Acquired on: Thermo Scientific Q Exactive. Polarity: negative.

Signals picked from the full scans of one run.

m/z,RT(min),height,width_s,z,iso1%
158.939,9.72,3.0e5,14,-,-
86.000,9.72,2.4e5,11,-,-
197.895,9.72,2.2e5,25,1,14
252.491,9.73,3.7e5,11,-,-
115.004,9.73,8.4e4,20,-,-
159.939,9.73,8.0e4,14,-,-
160.935,9.74,2.1e5,14,-,-
99.006,9.74,9.3e4,2,-,-
587.979,9.74,4.6e4,10,-,-
506.352,9.74,4.3e4,11,-,-
312.464,9.75,7.2e4,9,-,-
603.965,9.77,3.8e5,9,1,11
78.937,9.77,2.7e5,6,-,-
86.000,9.77,2.3e5,2,-,-
311.169,9.77,1.5e5,197,-,-
254.959,9.77,1.2e5,34,-,-
625.947,9.77,8.7e4,11,-,-
293.486,9.77,8.0e4,10,-,-
252.992,9.77,4.9e4,11,-,-
505.627,9.77,4.4e4,5,-,-
83.001,9.77,3.7e4,5,-,-
118.994,9.77,3.7e4,13,-,-
527.970,9.78,1.9e5,12,-,-
263.475,9.78,9.7e4,13,-,-
116.072,9.79,3.5e5,7,-,-
701.942,9.79,5.9e4,9,-,-
96.983,9.80,3.9e4,4,-,-
273.002,9.82,3.0e5,8,-,-
370.979,9.82,4.7e4,8,-,-
78.981,9.83,2.4e5,5,-,-
141.071,9.83,1.8e5,5,-,-
148.906,9.85,8.4e4,5,-,-
138.971,9.85,3.7e4,43,-,-
402.011,9.86,6.3e4,11,-,-
83.001,9.86,3.9e4,24,-,-
135.051,9.86,3.7e4,12,-,-
434.864,9.87,4.7e4,51,-,-
141.070,9.88,2.0e5,11,-,-
122.033,9.88,1.7e5,8,1,12
96.956,9.88,3.7e4,10,-,-
105.955,9.89,8.6e4,10,-,-
254.913,9.91,9.1e4,62,-,-
156.998,9.91,6.0e4,30,-,-
532.841,9.91,5.2e4,14,-,-
78.937,9.93,1.8e5,8,-,-
148.906,9.94,9.8e4,5,-,-
136.863,9.94,4.5e4,4,-,-
96.939,9.96,3.2e5,5,-,-
123.858,9.97,3.9e4,29,-,-
140.964,9.98,2.0e5,9,-,-
105.955,9.99,8.4e4,3,-,-
78.981,10.00,1.5e5,3,-,-
164.021,10.00,5.3e4,37,-,-
667.064,10.03,2.0e5,11,1,26
612.148,10.04,7.3e4,13,-,-
334.026,10.04,6.5e4,11,-,-
105.955,10.05,9.6e4,4,-,-
333.530,10.05,3.9e4,10,-,-
123.858,10.05,3.6e4,8,-,-
122.033,10.06,1.7e5,8,-,-
119.077,10.07,4.1e4,16,-,-
122.033,10.09,1.6e5,4,-,-
140.963,10.09,1.4e5,5,-,-
148.906,10.09,1.1e5,15,-,-
442.017,10.09,7.0e4,13,-,-
224.803,10.10,5.7e4,187,-,-
294.993,10.11,6.0e4,18,-,-
96.961,10.12,2.8e5,4,-,-
217.016,10.12,7.2e4,28,-,-
141.071,10.13,2.1e5,10,-,-
242.200,10.13,4.4e4,19,-,-
122.033,10.14,1.7e5,5,1,12
156.999,10.14,6.3e4,49,-,-
97.001,10.15,3.8e5,4,-,-
78.937,10.16,1.2e5,3,-,-
362.039,10.16,4.5e4,24,-,-
140.963,10.17,2.0e5,11,-,-
259.022,10.17,4.7e4,10,-,-
83.001,10.17,4.4e4,15,-,-
190.935,10.17,4.3e4,17,-,-
118.993,10.17,3.8e4,16,-,-
337.040,10.18,4.4e4,22,-,-
281.039,10.18,3.8e4,20,-,-
122.985,10.19,1.4e5,25,-,-
324.083,10.19,5.2e4,26,-,-
97.000,10.20,3.8e5,4,-,-
402.995,10.20,1.6e5,12,-,-
378.013,10.20,1.2e5,22,-,-
115.004,10.20,8.5e4,23,-,-
475.989,10.20,6.4e4,18,-,-
240.977,10.20,5.9e4,12,-,-
241.960,10.22,4.3e4,22,-,-
190.936,10.22,3.7e4,22,-,-
97.000,10.24,3.6e5,3,-,-
122.033,10.24,1.8e5,7,1,10
97.000,10.25,1.0e5,2,-,-
148.906,10.25,9.4e4,4,-,-
497.971,10.25,4.4e4,23,-,-
399.994,10.26,5.0e4,24,-,-
242.201,10.27,4.5e4,17,-,-
